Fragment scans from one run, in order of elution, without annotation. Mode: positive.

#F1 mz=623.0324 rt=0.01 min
msms <- data.frame(x = c(291.941, 393.968, 455.983, 477.990, 540.000, 558.009, 623.031),
  I = c(162, 154, 177, 264, 757, 171, 1000))

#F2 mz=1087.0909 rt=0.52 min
msms <- data.frame(x = c(166.086, 922.008, 923.011, 924.023),
  I = c(130, 1000, 264, 41))

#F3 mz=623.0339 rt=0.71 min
msms <- data.frame(x = c(393.963, 455.988, 477.992, 540.004, 541.011, 558.021, 623.031),
  I = c(190, 228, 435, 1000, 191, 314, 825))

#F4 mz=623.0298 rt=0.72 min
msms <- data.frame(x = c(371.964, 413.969, 476.005, 477.989, 540.003, 541.004, 558.008, 623.036),
  I = c(146, 187, 146, 387, 846, 198, 262, 1000))

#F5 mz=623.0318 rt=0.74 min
msms <- data.frame(x = c(331.956, 393.971, 415.971, 455.992, 475.996, 477.988, 540.006, 541.000, 558.017, 623.030),
  I = c(119, 304, 196, 122, 241, 359, 1000, 116, 214, 718))

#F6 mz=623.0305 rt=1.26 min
msms <- data.frame(x = c(287.944, 393.968, 415.969, 455.985, 475.994, 477.996, 540.004, 541.004, 558.018, 623.028),
  I = c(186, 322, 211, 180, 375, 507, 806, 225, 272, 1000))

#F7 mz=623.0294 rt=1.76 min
msms <- data.frame(x = c(289.950, 329.956, 393.975, 457.988, 477.992, 478.980, 540.007, 541.045, 558.015, 623.027),
  I = c(206, 188, 172, 150, 323, 155, 841, 205, 532, 1000))

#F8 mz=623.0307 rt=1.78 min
msms <- data.frame(x = c(204.977, 245.937, 290.944, 331.953, 413.967, 476.002, 477.986, 540.002, 558.023, 623.033),
  I = c(173, 202, 159, 180, 143, 167, 191, 1000, 201, 868))

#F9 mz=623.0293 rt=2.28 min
msms <- data.frame(x = c(290.929, 393.962, 416.948, 455.982, 476.015, 477.990, 540.006, 541.013, 541.998, 623.032),
  I = c(123, 138, 121, 313, 178, 382, 979, 200, 140, 1000))

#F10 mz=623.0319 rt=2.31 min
msms <- data.frame(x = c(306.853, 353.948, 373.965, 393.963, 455.980, 475.996, 477.996, 540.003, 558.016, 623.027),
  I = c(177, 224, 175, 161, 374, 505, 571, 1000, 617, 967))

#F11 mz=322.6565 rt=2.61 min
msms <- data.frame(x = c(93.052, 110.074, 118.070, 129.110, 136.076, 195.085, 197.100, 202.113, 226.102, 229.784),
  I = c(113, 1000, 90, 113, 125, 80, 129, 137, 90, 108))

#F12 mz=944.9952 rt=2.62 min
msms <- data.frame(x = c(136.073, 662.914, 714.827, 727.469, 749.819, 766.705, 830.549, 887.496, 922.002, 944.981),
  I = c(746, 842, 685, 603, 842, 589, 787, 774, 719, 1000))

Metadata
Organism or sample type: Homo sapiens
MS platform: maXis
Study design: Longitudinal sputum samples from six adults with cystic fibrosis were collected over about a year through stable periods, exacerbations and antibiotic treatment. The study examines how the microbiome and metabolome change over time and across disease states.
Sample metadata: material: sputum; extract: ethyl acetate and methanol; method: Bruker maXis Impact II, C18 reversed-phase LC-MS/MS; clinical group: cystic fibrosis
Title: Longitudinal CF Sputum Samples
Tags: Cystic Fibrosis
